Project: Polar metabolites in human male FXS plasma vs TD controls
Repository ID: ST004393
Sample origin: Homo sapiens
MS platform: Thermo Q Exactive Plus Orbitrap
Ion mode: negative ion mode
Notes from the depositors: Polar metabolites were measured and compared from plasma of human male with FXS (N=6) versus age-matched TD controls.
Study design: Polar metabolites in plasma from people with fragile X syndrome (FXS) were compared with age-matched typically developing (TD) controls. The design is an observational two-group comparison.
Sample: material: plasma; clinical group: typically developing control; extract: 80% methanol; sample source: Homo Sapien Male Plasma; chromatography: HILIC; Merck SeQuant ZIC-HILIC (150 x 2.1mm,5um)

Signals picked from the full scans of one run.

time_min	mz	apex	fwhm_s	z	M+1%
6.82	103.998	1.3e5	103	-	-
6.82	358.003	8.9e4	17	-	-
6.82	179.034	7.0e4	9	-	-
6.85	232.028	5.7e5	15	-	-
6.85	120.065	4.6e5	10	-	-
6.85	165.039	4.5e5	17	-	-
6.85	406.903	3.2e5	50	-	-
6.85	76.003	2.0e5	10	-	-
6.85	200.057	1.5e5	19	-	-
6.85	154.086	8.6e4	19	-	-
6.85	172.964	8.5e4	7	-	-
6.85	94.950	8.1e4	31	-	-
6.85	172.969	7.5e4	10	-	-
6.85	484.880	7.4e4	44	-	-
6.85	100.003	6.8e4	10	-	-
6.87	90.008	6.9e5	30	-	-
6.87	116.024	2.9e5	6	-	-
6.87	174.066	1.6e5	33	-	-
6.87	107.036	1.4e5	6	-	-
6.87	176.057	1.4e5	16	-	-
6.87	199.062	1.2e5	19	-	-
6.87	118.003	1.2e5	34	-	-
6.87	217.072	1.1e5	10	-	-
6.87	149.035	1.0e5	11	-	-
6.87	187.073	9.0e4	6	-	-
6.87	117.045	8.5e4	20	-	-
6.87	140.985	7.0e4	13	-	-
6.88	259.119	6.5e4	11	-	-
6.89	170.996	7.5e5	101	-	-
6.89	156.943	4.0e5	78	-	-
6.89	172.949	1.2e5	17	-	-
6.89	336.899	1.0e5	82	-	-
6.89	74.992	9.1e4	39	-	-
6.92	100.984	9.7e4	26	-	-
6.92	156.951	9.4e4	46	-	-
6.92	234.921	3.3e5	74	-	-
6.94	120.065	4.9e5	10	-	-
6.94	146.054	1.6e5	17	-	-
6.94	137.939	1.3e5	27	-	-
6.94	191.093	1.2e5	13	-	-
6.94	124.006	1.0e5	36	-	-
6.94	89.036	9.5e4	19	-	-
6.94	195.905	8.2e4	7	-	-
6.94	146.045	7.4e4	20	-	-
6.94	136.935	7.1e4	9	-	-
6.95	310.902	8.3e5	49	-	-
6.95	405.156	7.9e4	19	1	22
6.97	131.035	7.7e5	6	-	-
6.97	155.946	6.6e5	81	-	-
6.97	90.970	2.9e5	98	-	-
6.97	178.061	1.4e5	28	-	-
6.97	143.070	1.0e5	58	-	-
6.97	134.972	9.9e4	17	-	-
6.97	182.046	7.8e4	9	-	-
6.97	366.053	7.6e4	30	-	-
6.97	74.991	7.5e4	9	-	-
6.97	277.086	7.5e4	7	-	-
6.97	235.953	7.0e4	9	-	-
6.99	120.019	1.6e5	20	-	-
6.99	72.992	1.5e5	36	-	-
6.99	211.073	1.2e5	11	-	-
6.99	94.991	1.1e5	9	-	-
6.99	185.046	9.6e4	14	-	-
6.99	176.082	9.3e4	14	-	-
6.99	209.066	8.1e4	7	-	-
6.99	94.984	7.3e4	13	-	-
6.99	172.051	6.7e4	9	-	-
6.99	197.082	6.5e4	10	-	-
6.99	269.063	2.1e5	14	-	-
7.01	133.051	6.4e5	21	-	-
7.01	114.018	4.7e5	14	-	-
7.01	158.071	1.5e5	9	-	-
7.01	147.030	1.5e5	10	-	-
7.01	165.077	1.4e5	17	-	-
7.01	137.986	1.3e5	40	-	-
7.01	217.083	1.2e5	17	-	-
7.01	204.088	1.2e5	20	-	-
7.01	199.073	1.2e5	9	-	-
7.01	126.018	9.8e4	14	-	-
7.01	189.040	8.6e4	20	-	-
7.01	247.093	7.9e4	14	-	-
7.01	168.049	6.8e4	16	-	-
7.01	100.003	6.5e4	9	-	-
7.01	285.041	6.5e4	11	-	-
7.04	74.992	1.1e5	10	-	-
7.04	340.986	6.7e4	7	-	-
7.06	166.950	9.9e4	7	-	-
7.06	152.034	7.3e4	11	-	-
7.07	386.973	1.7e5	11	1	18
7.08	222.098	2.1e5	11	-	-
7.08	195.905	8.1e4	6	-	-
7.08	126.027	7.6e4	30	-	-
7.11	111.019	4.8e5	10	-	-
7.11	303.058	3.8e5	10	1	18
7.11	167.012	3.4e5	13	-	-
7.11	297.022	1.3e5	7	-	-
7.11	144.029	9.5e4	10	-	-
7.11	164.071	8.2e4	16	-	-
7.11	171.076	6.9e4	11	-	-
7.11	308.995	1.3e5	7	-	-
7.13	182.031	7.2e5	11	-	-
7.13	78.917	5.2e5	4	-	-
7.13	167.026	4.6e5	7	-	-
7.13	167.011	2.0e5	17	-	-
7.13	139.025	1.8e5	11	-	-
7.13	117.054	9.1e4	14	-	-
7.13	238.007	7.4e4	9	-	-
7.13	112.014	6.8e4	13	-	-
7.14	316.981	1.5e5	7	1	9
7.14	335.033	1.1e5	13	-	-
7.16	91.029	8.4e5	7	-	-
7.16	113.023	6.8e5	10	-	-
7.16	166.012	6.4e5	20	-	-
7.16	133.051	4.8e5	11	-	-
7.16	180.999	4.6e5	14	-	-
7.16	165.005	4.1e5	16	-	-
7.16	239.003	3.0e5	9	-	-
7.16	287.052	2.3e5	11	-	-
7.16	112.998	1.7e5	10	-	-
7.16	94.976	1.7e5	14	-	-
7.16	165.018	1.6e5	58	-	-
7.16	156.056	1.5e5	33	-	-
7.16	87.019	1.5e5	10	-	-
7.16	199.010	1.4e5	9	-	-
7.16	94.992	1.2e5	16	-	-
7.16	103.002	1.1e5	36	-	-
7.16	155.035	1.1e5	9	-	-
7.16	142.040	1.1e5	21	-	-
7.16	199.073	1.0e5	10	-	-
7.16	95.012	9.8e4	11	-	-
7.16	146.054	9.5e4	16	-	-
7.16	257.116	9.3e4	8	-	-
7.16	96.019	8.9e4	10	-	-
7.16	191.019	8.4e4	14	-	-
7.16	217.072	7.9e4	17	-	-
7.16	84.942	7.9e4	18	-	-
7.16	173.008	7.9e4	6	-	-
7.16	122.071	7.9e4	6	-	-
7.16	180.077	7.4e4	11	-	-
7.18	183.015	2.4e5	20	-	-
7.18	140.071	2.1e5	105	-	-
7.18	135.066	1.5e5	10	-	-
7.18	76.003	1.3e5	6	-	-
7.18	151.039	1.2e5	50	-	-
7.18	173.092	1.2e5	20	-	-
7.18	479.197	1.0e5	11	1	33
7.18	162.077	9.3e4	11	-	-
7.18	188.093	7.2e4	20	-	-
7.18	150.055	6.5e4	10	-	-
7.18	227.068	6.5e4	11	-	-
7.20	124.014	3.9e5	26	-	-
7.20	176.057	8.1e4	16	-	-
7.20	97.181	7.2e4	6	-	-
7.20	151.061	6.8e4	14	-	-
7.20	153.030	6.8e4	14	-	-
7.20	212.057	6.6e4	9	-	-
7.23	96.976	8.1e5	9	-	-
7.23	91.029	6.3e5	11	-	-
7.23	169.024	4.7e5	27	-	-
7.23	189.002	4.6e5	14	-	-
7.23	335.066	1.0e5	13	-	-
7.23	493.213	1.0e5	10	-	-
7.23	207.000	7.4e4	9	-	-
7.23	136.039	6.8e4	7	-	-
7.23	222.978	6.4e4	13	-	-
7.25	131.035	7.0e5	9	1	9
7.25	167.013	4.9e5	17	-	-
7.25	94.976	1.6e5	7	-	-
7.25	147.030	1.0e5	7	-	-
7.25	547.042	1.6e5	11	1	21
7.25	245.114	8.0e4	14	-	-
7.27	128.034	8.1e5	7	-	-
7.27	80.964	6.1e5	13	-	-
7.27	140.918	2.4e5	10	-	-
7.27	297.823	8.3e4	5	-	-
7.27	152.034	6.5e4	7	-	-
7.28	257.819	5.0e5	5	-	-
7.28	255.822	4.2e5	5	-	-
7.28	259.816	1.5e5	5	-	-
7.28	221.842	6.7e4	6	-	-
7.30	93.033	5.9e5	16	-	-
7.30	142.916	2.7e5	13	-	-
7.30	359.085	2.6e5	11	-	-
7.30	408.839	1.3e5	10	1	23
7.30	219.845	1.2e5	4	-	-
7.30	256.879	1.2e5	14	-	-
7.30	167.043	8.5e4	10	-	-
7.30	334.856	6.4e4	14	-	-
7.32	218.778	8.3e5	9	-	-
7.32	330.862	6.7e5	12	1	13
7.32	260.730	5.4e5	7	1	4
7.32	258.733	4.8e5	7	-	-
7.32	304.680	2.3e5	6	-	-
7.32	256.735	2.2e5	7	-	-
7.32	410.837	2.0e5	9	-	-
7.32	255.881	1.8e5	13	1	25
7.32	253.884	1.6e5	14	-	-
7.32	264.726	1.5e5	6	-	-
7.32	247.950	7.3e4	10	-	-
7.33	224.979	2.4e5	6	-	-
